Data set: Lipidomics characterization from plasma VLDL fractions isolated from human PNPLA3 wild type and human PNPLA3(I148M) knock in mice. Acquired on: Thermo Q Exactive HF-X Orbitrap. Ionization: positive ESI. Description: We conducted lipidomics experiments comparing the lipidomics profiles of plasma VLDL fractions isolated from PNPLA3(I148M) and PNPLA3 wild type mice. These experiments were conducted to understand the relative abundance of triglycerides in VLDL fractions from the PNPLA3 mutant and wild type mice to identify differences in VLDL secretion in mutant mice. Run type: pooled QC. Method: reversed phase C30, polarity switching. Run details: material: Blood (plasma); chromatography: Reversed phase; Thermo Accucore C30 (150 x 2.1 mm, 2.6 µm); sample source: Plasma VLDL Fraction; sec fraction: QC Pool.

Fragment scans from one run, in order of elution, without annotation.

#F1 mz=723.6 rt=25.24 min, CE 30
{"moz": [224.5, 224.6, 68.2, 70.0, 293.9, 84.7, 185.9, 71.0, 65.6, 172.6], "rel": [100.0, 97.1, 56.3, 52.8, 52.8, 52.1, 51.9, 48.2, 47.6, 47.3]}

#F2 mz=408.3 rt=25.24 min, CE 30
{"moz": [225.6, 65.5, 60.6, 406.2, 63.0, 140.3, 68.3, 72.3, 191.9, 65.5], "rel": [100.0, 62.1, 59.5, 56.3, 55.9, 55.3, 55.3, 54.0, 53.9, 53.4]}

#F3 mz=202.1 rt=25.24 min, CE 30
{"moz": [71.0, 71.1, 70.4, 85.7, 65.4, 107.2, 65.5, 51.2, 62.9, 58.3], "rel": [100.0, 87.9, 86.0, 85.6, 83.9, 83.3, 83.1, 82.6, 81.9, 77.8]}

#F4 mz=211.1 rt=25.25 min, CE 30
{"moz": [66.1, 119.1, 68.7, 63.5, 88.8, 66.1, 109.9, 52.9, 65.8, 77.7], "rel": [100.0, 81.8, 78.6, 77.7, 77.1, 73.2, 72.6, 72.2, 72.2, 69.8]}

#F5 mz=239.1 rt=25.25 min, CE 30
{"moz": [224.8, 84.6, 52.3, 77.3, 203.1, 84.4, 161.0, 71.1, 109.3, 77.4], "rel": [100.0, 50.0, 40.4, 39.9, 39.9, 38.8, 38.6, 37.6, 36.0, 35.6]}

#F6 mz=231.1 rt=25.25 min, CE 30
{"moz": [223.6, 71.0, 92.7, 65.4, 167.6, 109.2, 80.9, 65.5, 77.3, 65.5], "rel": [100.0, 45.0, 43.9, 42.7, 42.3, 40.8, 39.3, 39.2, 37.5, 36.9]}

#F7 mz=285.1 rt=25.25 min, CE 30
{"moz": [244.8, 68.2, 92.8, 233.5, 98.7, 152.5, 83.9, 122.0, 200.9, 110.6], "rel": [100.0, 86.9, 86.1, 83.7, 82.6, 79.8, 78.7, 77.7, 77.3, 75.5]}

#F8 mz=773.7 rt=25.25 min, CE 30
{"moz": [225.5, 115.3, 225.5, 70.8, 84.4, 71.0, 122.4, 80.5, 83.1, 494.1], "rel": [100.0, 56.1, 55.2, 54.6, 53.2, 53.0, 52.1, 51.4, 50.6, 49.6]}

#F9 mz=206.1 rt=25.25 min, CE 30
{"moz": [69.5, 51.7, 63.5, 63.4, 56.4, 68.7, 94.9, 84.2, 63.4], "rel": [100.0, 89.6, 89.6, 86.9, 86.8, 85.4, 84.8, 84.4, 83.6]}

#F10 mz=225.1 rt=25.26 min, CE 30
{"moz": [223.0, 68.2, 71.1, 68.2, 107.6, 204.0, 111.8, 205.7, 209.0, 80.9], "rel": [100.0, 60.7, 56.9, 51.6, 49.6, 49.0, 47.7, 47.4, 45.0, 44.6]}

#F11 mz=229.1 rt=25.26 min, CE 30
{"moz": [225.3, 90.9, 174.1, 77.1, 99.8, 127.0, 109.0, 225.3, 134.4, 58.2], "rel": [100.0, 48.2, 46.6, 46.5, 46.4, 45.3, 44.9, 44.7, 44.5, 44.3]}

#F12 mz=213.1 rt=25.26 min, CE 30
{"moz": [77.6, 139.2, 152.3, 96.2, 58.8, 171.7, 187.8, 69.1, 59.5, 68.7], "rel": [100.0, 95.4, 95.4, 91.8, 89.5, 87.7, 87.2, 87.1, 85.1, 84.8]}
